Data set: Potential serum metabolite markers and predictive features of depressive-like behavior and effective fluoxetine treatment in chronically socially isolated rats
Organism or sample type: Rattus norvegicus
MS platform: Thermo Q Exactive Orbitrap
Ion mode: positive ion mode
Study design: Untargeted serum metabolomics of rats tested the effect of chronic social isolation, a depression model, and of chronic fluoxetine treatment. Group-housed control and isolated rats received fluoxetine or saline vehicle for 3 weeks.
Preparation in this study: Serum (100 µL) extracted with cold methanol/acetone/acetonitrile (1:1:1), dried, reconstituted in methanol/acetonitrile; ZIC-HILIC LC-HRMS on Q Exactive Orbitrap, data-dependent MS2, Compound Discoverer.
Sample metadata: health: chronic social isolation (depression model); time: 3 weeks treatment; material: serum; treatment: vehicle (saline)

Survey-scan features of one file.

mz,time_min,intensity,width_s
90.0943,16.93,3.8e5,13
102.0912,16.93,3.7e5,224
131.0830,16.93,3.4e5,13
101.1072,16.93,2.8e5,13
154.1232,16.93,2.7e5,13
359.1631,16.93,2.3e5,13
247.0370,16.93,2.1e5,16
276.1910,16.93,2.1e5,13
369.2486,16.93,2.0e5,20
524.3704,16.93,1.9e5,23
315.1993,16.93,1.8e5,16
111.0915,16.93,1.6e5,16
136.0997,16.93,1.5e5,13
527.2501,16.93,1.1e5,13
154.1296,16.93,9.4e4,13
113.0595,16.93,8.0e4,16
315.1868,16.93,7.0e4,13
301.2316,16.93,6.4e4,13
171.1125,16.93,5.9e4,16
138.0545,16.93,5.4e4,43
337.1812,16.93,5.1e4,16
167.0447,16.93,5.1e4,198
185.6299,16.93,4.3e4,20
537.2055,16.93,4.1e4,13
261.0525,16.93,3.1e4,13
546.3508,16.93,3.0e4,33
71.0127,16.93,2.8e4,211
184.1077,16.99,7.8e4,13
73.0840,16.99,3.4e4,115
82.0650,16.99,2.4e4,89
168.0765,16.99,2.4e4,353
114.0660,17.04,8.4e5,20
120.0806,17.04,2.3e5,178
118.0648,17.04,7.5e4,313
60.0809,17.04,5.8e4,20
173.1282,17.04,5.5e4,49
83.0399,17.04,4.6e4,30
280.0912,17.04,3.6e4,33
582.2913,17.04,2.6e4,49
180.1015,17.04,2.5e4,33
274.2733,17.04,2.4e4,23
61.0398,17.10,9.3e5,20
74.0599,17.10,6.1e5,26
205.1542,17.10,4.5e5,17
60.0558,17.10,3.4e5,43
61.0286,17.10,1.8e5,115
279.1541,17.10,6.9e4,36
117.1020,17.10,5.4e4,23
275.2068,17.10,3.7e4,26
70.0651,17.15,5.9e5,13
121.0682,17.15,2.0e5,13
263.1107,17.15,1.3e5,13
375.2225,17.15,3.2e4,13
133.0631,17.15,2.4e4,59
146.1649,17.21,9.1e5,63
128.0704,17.21,5.9e5,36
204.1338,17.21,3.5e5,13
226.1156,17.21,1.7e5,10
260.1962,17.21,8.8e4,16
167.0893,17.21,2.9e4,79
96.0573,17.21,2.4e4,23
265.1861,17.26,1.1e6,13
164.0735,17.26,7.0e5,13
177.0606,17.26,5.8e5,20
155.0787,17.26,4.9e5,16
102.0548,17.26,4.6e5,26
189.1683,17.26,4.5e5,13
189.1663,17.26,3.1e5,16
233.0212,17.26,1.8e5,16
319.1052,17.26,1.6e5,16
189.1486,17.26,1.6e5,13
117.0674,17.26,1.3e5,13
97.0758,17.26,1.1e5,23
331.1319,17.26,1.0e5,16
287.1679,17.26,8.7e4,13
309.1498,17.26,8.6e4,13
258.0752,17.26,5.5e4,13
154.0496,17.26,4.2e4,122
83.0806,17.26,4.2e4,23
123.0912,17.26,3.9e4,92
160.0754,17.26,3.5e4,23
202.1070,17.26,1.9e4,66
83.0580,17.32,4.9e5,13
144.1380,17.32,3.8e5,13
76.0392,17.32,2.8e5,148
341.0872,17.32,5.8e4,13
128.1431,17.32,5.5e4,16
211.1412,17.32,3.4e4,13
242.1022,17.32,2.8e4,445
121.0839,17.32,2.7e4,73
170.1172,17.32,2.5e4,257
99.0915,17.32,2.1e4,30
132.1017,17.37,1.6e6,129
90.0548,17.37,1.5e6,175
244.1286,17.37,6.6e5,16
157.0970,17.37,6.2e4,59
158.0809,17.37,2.9e4,83
139.1227,17.37,2.9e4,139
156.1016,17.37,2.5e4,452
100.0789,17.37,2.4e4,33
